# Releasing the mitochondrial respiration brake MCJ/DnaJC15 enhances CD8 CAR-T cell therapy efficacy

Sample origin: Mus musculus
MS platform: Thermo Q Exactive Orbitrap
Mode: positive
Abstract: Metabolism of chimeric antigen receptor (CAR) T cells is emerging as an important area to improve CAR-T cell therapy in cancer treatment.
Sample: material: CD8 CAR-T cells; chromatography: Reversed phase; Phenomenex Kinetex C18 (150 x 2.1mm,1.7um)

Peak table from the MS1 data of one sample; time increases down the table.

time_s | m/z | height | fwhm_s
123 | 753.563 | 1.6e5 | 20
123 | 78.287 | 1.6e5 | 12
123 | 718.539 | 1.6e5 | 21
123 | 227.164 | 1.5e5 | 4
123 | 759.637 | 1.3e5 | 12
123 | 815.563 | 1.3e5 | 10
123 | 934.530 | 1.3e5 | 10
123 | 552.330 | 1.2e5 | 8
123 | 757.623 | 1.1e5 | 10
123 | 373.220 | 1.1e5 | 3
123 | 368.264 | 1.0e5 | 3
123 | 600.807 | 1.0e5 | 6
123 | 314.241 | 1.0e5 | 4
123 | 606.377 | 9.5e4 | 13
123 | 812.558 | 9.5e4 | 8
123 | 346.310 | 9.4e4 | 8
123 | 578.346 | 9.2e4 | 7
123 | 676.419 | 9.1e4 | 12
123 | 87.842 | 8.7e4 | 13
123 | 602.344 | 8.1e4 | 8
123 | 357.803 | 8.0e4 | 12
123 | 526.293 | 7.9e4 | 12
123 | 762.455 | 7.2e4 | 5
123 | 356.795 | 7.0e4 | 2
123 | 604.361 | 6.9e4 | 9
123 | 351.238 | 6.7e4 | 2
123 | 665.532 | 6.2e4 | 8
123 | 836.544 | 6.2e4 | 6
123 | 536.335 | 6.2e4 | 4
123 | 728.450 | 6.1e4 | 2
123 | 800.580 | 5.9e4 | 5
123 | 327.216 | 4.1e4 | 5
124 | 149.023 | 6.1e5 | 3
124 | 594.377 | 5.2e5 | 13
124 | 742.575 | 4.7e5 | 15
124 | 223.097 | 3.4e5 | 3
124 | 89.843 | 3.0e5 | 14
124 | 624.388 | 3.0e5 | 12
124 | 728.560 | 2.1e5 | 15
124 | 732.609 | 1.7e5 | 3
124 | 438.298 | 1.5e5 | 7
124 | 748.528 | 1.5e5 | 14
124 | 694.430 | 1.5e5 | 7
124 | 650.440 | 1.4e5 | 11
124 | 397.325 | 1.2e5 | 14
124 | 385.346 | 1.1e5 | 9
124 | 370.295 | 1.1e5 | 2
124 | 243.159 | 1.1e5 | 2
124 | 771.609 | 9.2e4 | 13
124 | 87.401 | 8.9e4 | 14
124 | 846.549 | 8.6e4 | 14
124 | 724.528 | 8.0e4 | 15
124 | 422.751 | 7.8e4 | 5
124 | 736.440 | 7.7e4 | 9
124 | 812.542 | 7.5e4 | 9
124 | 810.529 | 7.3e4 | 9
124 | 354.248 | 7.2e4 | 3
124 | 856.569 | 7.1e4 | 8
124 | 799.568 | 6.3e4 | 9
124 | 355.278 | 5.6e4 | 9
124 | 966.519 | 4.9e4 | 2
124 | 352.291 | 9.1e5 | 13
124 | 86.953 | 7.5e5 | 15
124 | 580.361 | 4.8e5 | 13
124 | 369.352 | 3.9e5 | 11
124 | 735.573 | 3.2e5 | 15
124 | 785.653 | 1.9e5 | 12
124 | 772.550 | 1.5e5 | 10
124 | 774.565 | 1.4e5 | 12
124 | 169.086 | 1.4e5 | 2
124 | 821.589 | 1.0e5 | 13
124 | 269.211 | 9.2e4 | 24
124 | 678.398 | 8.7e4 | 10
124 | 832.572 | 6.6e4 | 12
124 | 282.910 | 6.3e4 | 31
124 | 357.167 | 6.0e4 | 2
124 | 840.574 | 5.7e4 | 5
124 | 880.549 | 5.7e4 | 9
124 | 636.424 | 5.6e4 | 6
124 | 752.559 | 2.9e5 | 25
124 | 878.539 | 2.6e5 | 11
124 | 213.142 | 2.1e5 | 11
124 | 184.073 | 1.7e5 | 11
124 | 239.128 | 1.5e5 | 3
124 | 314.342 | 9.0e4 | 6
124 | 366.307 | 8.0e4 | 4
124 | 708.409 | 7.9e4 | 14
124 | 207.138 | 7.6e4 | 4
124 | 634.372 | 7.4e4 | 13
124 | 716.450 | 7.2e4 | 7
124 | 617.307 | 6.9e4 | 6
124 | 793.587 | 6.8e4 | 9
124 | 522.319 | 6.8e4 | 2
124 | 816.572 | 6.7e4 | 6
124 | 638.367 | 6.4e4 | 8
124 | 78.505 | 5.7e4 | 11
124 | 343.188 | 1.0e6 | 3
124 | 261.110 | 4.0e5 | 3
124 | 432.311 | 3.2e5 | 3
124 | 811.603 | 2.7e5 | 13
124 | 163.075 | 1.8e5 | 3
124 | 365.170 | 1.8e5 | 3
124 | 414.300 | 1.4e5 | 2
124 | 798.565 | 1.4e5 | 9
124 | 789.621 | 1.3e5 | 18
124 | 69.070 | 1.2e5 | 1
124 | 729.564 | 9.0e4 | 11
124 | 746.607 | 8.0e4 | 11
124 | 771.574 | 7.5e4 | 14
124 | 763.595 | 6.7e4 | 12
124 | 239.106 | 6.5e4 | 8
124 | 388.246 | 6.5e4 | 2
124 | 666.435 | 6.4e4 | 8
124 | 876.524 | 5.3e4 | 7
124 | 772.621 | 4.6e4 | 8
124 | 195.644 | 4.6e4 | 11
125 | 344.289 | 3.1e5 | 12
125 | 818.591 | 1.4e5 | 12
125 | 403.175 | 9.1e4 | 2
125 | 500.380 | 8.4e4 | 2
125 | 272.222 | 8.1e4 | 3
125 | 903.543 | 7.9e4 | 12
125 | 775.568 | 7.6e4 | 10
125 | 283.118 | 7.4e4 | 3
125 | 792.554 | 6.6e4 | 2
125 | 862.544 | 6.0e4 | 12
125 | 83.060 | 7.4e5 | 1
125 | 250.178 | 2.3e5 | 3
125 | 879.543 | 1.2e5 | 11
125 | 464.314 | 1.1e5 | 6
125 | 193.159 | 9.7e4 | 4
125 | 838.559 | 8.4e4 | 15
125 | 136.022 | 7.9e4 | 4
125 | 678.435 | 6.7e4 | 9
125 | 385.333 | 6.0e4 | 5
125 | 211.169 | 1.4e5 | 4
125 | 494.288 | 8.0e4 | 5
125 | 553.333 | 5.9e4 | 3
125 | 664.419 | 5.8e4 | 9
125 | 828.538 | 5.7e4 | 9
125 | 175.148 | 5.6e4 | 3
125 | 623.375 | 5.2e4 | 6
126 | 213.146 | 2.2e5 | 3
126 | 581.365 | 1.8e5 | 11
126 | 730.594 | 1.8e5 | 15
126 | 255.159 | 1.6e5 | 3
126 | 256.300 | 8.4e4 | 2
126 | 384.325 | 7.9e4 | 13
126 | 191.164 | 7.2e4 | 3
126 | 157.122 | 7.0e4 | 5
126 | 518.288 | 6.8e4 | 6
126 | 406.338 | 6.4e4 | 4
126 | 799.669 | 5.9e4 | 7
126 | 610.336 | 4.3e4 | 2
126 | 450.322 | 5.4e5 | 4
126 | 745.558 | 1.5e5 | 12
126 | 258.279 | 1.3e5 | 3
126 | 769.594 | 1.2e5 | 12
126 | 625.391 | 1.1e5 | 12
126 | 598.373 | 9.9e4 | 7
126 | 407.847 | 7.7e4 | 10
126 | 900.523 | 6.9e4 | 10
126 | 358.368 | 5.8e4 | 2
126 | 368.425 | 5.4e4 | 16
126 | 74.060 | 4.7e4 | 4
126 | 221.154 | 3.6e4 | 2
126 | 113.071 | 8.6e5 | 1
126 | 638.404 | 1.9e5 | 14
126 | 342.373 | 1.8e5 | 6
126 | 732.609 | 1.4e5 | 6
126 | 297.170 | 1.1e5 | 3
126 | 746.571 | 1.1e5 | 14
126 | 393.330 | 7.9e4 | 6
126 | 420.764 | 6.5e4 | 9
126 | 135.081 | 5.6e4 | 1
126 | 387.180 | 5.3e4 | 3
126 | 807.556 | 5.0e4 | 5
126 | 795.609 | 4.7e4 | 8
126 | 341.262 | 4.2e4 | 2
126 | 813.561 | 4.2e4 | 6
126 | 560.335 | 3.6e4 | 3
126 | 199.029 | 2.1e5 | 25
126 | 214.253 | 1.7e5 | 3
126 | 770.607 | 1.6e5 | 15
126 | 664.528 | 1.4e5 | 12
126 | 109.065 | 1.3e5 | 3
126 | 272.258 | 1.0e5 | 3
126 | 277.216 | 8.1e4 | 3
126 | 766.539 | 6.8e4 | 11
126 | 123.081 | 5.3e4 | 6
126 | 758.627 | 4.6e4 | 3
126 | 153.127 | 4.4e4 | 2
126 | 707.433 | 4.3e4 | 3
127 | 353.230 | 8.2e5 | 3
127 | 295.227 | 6.5e5 | 3
127 | 279.093 | 5.5e5 | 3
127 | 313.237 | 4.5e5 | 3
127 | 151.112 | 2.1e5 | 4
127 | 151.075 | 2.1e5 | 4
127 | 811.670 | 1.3e5 | 13
127 | 718.430 | 1.3e5 | 12
127 | 812.617 | 9.1e4 | 13
127 | 223.169 | 8.1e4 | 6
127 | 343.267 | 7.3e4 | 15
127 | 662.403 | 6.1e4 | 13
127 | 187.126 | 5.5e4 | 13
127 | 300.290 | 7.2e5 | 3
127 | 282.279 | 3.0e5 | 4
127 | 357.302 | 1.5e5 | 16
127 | 277.180 | 1.1e5 | 3
127 | 343.376 | 3.9e4 | 6
127 | 192.138 | 1.3e5 | 2
127 | 817.596 | 1.0e5 | 12
127 | 139.112 | 7.9e4 | 8
127 | 807.070 | 6.6e4 | 9
127 | 534.319 | 4.2e4 | 4
128 | 340.357 | 1.8e5 | 5
128 | 267.195 | 6.1e4 | 7
128 | 215.164 | 4.4e4 | 2
128 | 790.623 | 4.2e4 | 6
128 | 584.356 | 3.9e4 | 2
128 | 747.610 | 3.7e4 | 2
128 | 729.591 | 3.8e5 | 19
128 | 113.071 | 3.2e5 | 1
128 | 794.569 | 2.6e5 | 66
128 | 81.507 | 1.8e5 | 15
128 | 365.299 | 1.2e5 | 8
128 | 348.202 | 1.0e5 | 2
128 | 225.149 | 8.1e4 | 16
128 | 566.346 | 7.4e4 | 17
128 | 87.176 | 7.4e4 | 14
128 | 639.407 | 7.1e4 | 11
128 | 558.422 | 5.8e4 | 3
128 | 847.552 | 5.2e4 | 5
128 | 366.307 | 4.9e4 | 4
128 | 185.117 | 4.7e4 | 2
128 | 283.263 | 4.7e4 | 11
128 | 602.344 | 4.5e4 | 3
128 | 374.327 | 5.1e5 | 3
128 | 776.559 | 4.7e5 | 20
128 | 81.395 | 4.1e5 | 17
128 | 84.286 | 2.8e5 | 53
128 | 768.555 | 2.6e5 | 20
128 | 768.591 | 2.1e5 | 14
128 | 311.185 | 1.9e5 | 2
128 | 299.183 | 1.7e5 | 3
128 | 372.311 | 1.5e5 | 3
128 | 356.294 | 1.5e5 | 18
128 | 782.522 | 1.2e5 | 15
128 | 309.131 | 1.2e5 | 2
128 | 796.586 | 1.1e5 | 8
128 | 407.346 | 1.1e5 | 12
128 | 812.673 | 7.9e4 | 13
128 | 415.245 | 7.0e4 | 4
128 | 538.351 | 6.7e4 | 6
128 | 719.433 | 6.5e4 | 9
128 | 197.154 | 6.3e4 | 2
128 | 284.295 | 6.2e4 | 5
128 | 652.419 | 6.1e4 | 9
128 | 344.790 | 5.4e4 | 9
128 | 842.591 | 5.0e4 | 14
128 | 884.528 | 4.9e4 | 10
128 | 165.091 | 4.6e4 | 2
128 | 241.180 | 4.4e4 | 6
128 | 588.366 | 4.3e4 | 2
129 | 327.008 | 4.5e5 | 3
129 | 304.175 | 1.7e5 | 3
129 | 171.138 | 1.4e5 | 6
129 | 770.570 | 1.4e5 | 17
129 | 277.201 | 1.1e5 | 3
129 | 716.559 | 7.1e4 | 15
129 | 769.055 | 6.7e4 | 15
129 | 747.574 | 6.2e4 | 11
129 | 253.180 | 5.7e4 | 7
129 | 251.000 | 4.2e4 | 2
129 | 659.984 | 4.1e4 | 5
129 | 239.201 | 4.0e4 | 2
129 | 294.228 | 1.4e5 | 3
129 | 644.392 | 4.8e4 | 7
129 | 774.600 | 3.6e4 | 4
129 | 331.002 | 1.5e5 | 3
129 | 414.215 | 1.5e5 | 3
129 | 860.529 | 5.9e4 | 8
129 | 800.581 | 5.8e4 | 5
129 | 797.589 | 5.8e4 | 18
129 | 169.122 | 4.2e4 | 6
129 | 886.544 | 3.8e4 | 2
129 | 773.494 | 1.7e5 | 2
129 | 768.538 | 1.7e5 | 2
129 | 225.196 | 5.9e4 | 2
129 | 554.345 | 5.4e4 | 6
129 | 317.136 | 5.1e4 | 2
129 | 98.322 | 4.1e4 | 2
129 | 396.332 | 3.6e4 | 1
130 | 371.183 | 1.2e5 | 2
130 | 449.349 | 8.4e4 | 3
130 | 330.009 | 5.4e4 | 2
130 | 407.756 | 5.3e4 | 4
130 | 452.249 | 4.0e4 | 1
130 | 341.251 | 4.0e4 | 5
130 | 236.106 | 3.9e4 | 2
130 | 271.188 | 2.2e5 | 3
130 | 235.133 | 1.3e5 | 3
130 | 177.127 | 8.0e4 | 4
130 | 782.618 | 7.0e4 | 3
130 | 177.055 | 6.7e4 | 3
130 | 440.358 | 5.9e4 | 3
130 | 237.185 | 5.4e4 | 5
130 | 484.385 | 5.3e4 | 5
130 | 223.096 | 4.9e4 | 2
130 | 99.014 | 4.3e4 | 4
130 | 758.627 | 3.7e4 | 5
130 | 202.078 | 1.0e6 | 56
130 | 83.060 | 7.2e5 | 1
130 | 113.071 | 5.8e5 | 1
130 | 249.206 | 3.4e5 | 3
130 | 295.190 | 3.0e5 | 3
130 | 476.358 | 8.0e4 | 3
130 | 227.201 | 4.9e4 | 3
130 | 235.169 | 4.5e4 | 8
130 | 353.801 | 4.0e4 | 3
130 | 253.216 | 4.0e4 | 11
130 | 413.230 | 3.7e4 | 2
130 | 228.269 | 1.1e5 | 3
130 | 297.242 | 9.1e4 | 20
130 | 266.233 | 4.8e4 | 2
130 | 298.274 | 4.5e4 | 2
130 | 394.316 | 4.1e4 | 2
130 | 415.211 | 4.0e4 | 2
131 | 419.302 | 4.5e5 | 3
131 | 172.170 | 2.3e5 | 3
131 | 316.285 | 8.9e4 | 2
131 | 255.195 | 7.8e4 | 3
131 | 277.143 | 6.9e4 | 3
131 | 211.169 | 6.8e4 | 3
131 | 839.563 | 5.0e4 | 10
131 | 816.572 | 3.7e4 | 2
131 | 258.279 | 9.6e5 | 3
131 | 414.328 | 9.4e4 | 3
131 | 398.327 | 9.3e4 | 4
131 | 373.295 | 6.8e4 | 3
131 | 659.482 | 5.9e4 | 5
131 | 233.154 | 5.6e4 | 3
131 | 636.424 | 4.3e4 | 5
131 | 219.138 | 3.6e4 | 3
131 | 199.180 | 9.0e4 | 35
131 | 391.305 | 6.0e4 | 2
131 | 315.120 | 5.3e4 | 3
131 | 503.457 | 4.3e4 | 8
131 | 217.122 | 3.9e4 | 1
131 | 201.185 | 5.9e4 | 5
131 | 294.264 | 4.4e4 | 2
131 | 344.316 | 4.0e4 | 3
132 | 149.023 | 9.1e4 | 4
132 | 111.522 | 6.1e4 | 3
132 | 378.212 | 4.5e4 | 5
132 | 719.433 | 3.9e4 | 3
132 | 179.107 | 7.8e5 | 3
132 | 400.342 | 9.4e4 | 3
132 | 454.374 | 6.6e4 | 5
132 | 153.127 | 5.5e4 | 6
132 | 542.427 | 4.0e4 | 4
133 | 371.327 | 3.5e5 | 4
133 | 410.348 | 6.9e4 | 4
133 | 637.469 | 6.0e4 | 8
133 | 256.227 | 6.0e4 | 3
133 | 616.463 | 5.5e4 | 3
133 | 498.400 | 5.3e4 | 5
133 | 413.288 | 4.7e4 | 2
133 | 343.332 | 4.4e4 | 3
133 | 283.190 | 4.1e4 | 3
133 | 254.248 | 4.1e4 | 4
133 | 588.432 | 4.0e4 | 2
133 | 349.295 | 3.6e4 | 6
133 | 113.071 | 5.0e5 | 1
133 | 99.055 | 1.1e5 | 2
133 | 212.201 | 1.1e5 | 3
133 | 209.190 | 5.2e4 | 2
133 | 183.138 | 4.6e4 | 5
133 | 732.512 | 3.7e4 | 7
133 | 183.174 | 3.7e4 | 7
133 | 615.455 | 8.0e4 | 7
133 | 544.406 | 6.1e4 | 2
133 | 669.418 | 3.9e4 | 10
133 | 779.544 | 3.8e4 | 5
134 | 191.143 | 1.8e5 | 2
134 | 278.248 | 1.4e5 | 3
134 | 217.162 | 1.1e5 | 4
134 | 500.380 | 7.3e4 | 3
134 | 265.118 | 5.8e4 | 3
134 | 251.201 | 5.8e4 | 4
134 | 496.385 | 4.6e4 | 5
134 | 452.358 | 4.5e4 | 5
134 | 249.185 | 3.8e4 | 2
134 | 183.080 | 1.9e5 | 3
134 | 288.253 | 1.2e5 | 3
134 | 235.133 | 9.3e4 | 3
134 | 408.332 | 5.6e4 | 4
134 | 615.957 | 5.5e4 | 8
134 | 90.008 | 8.3e4 | 4
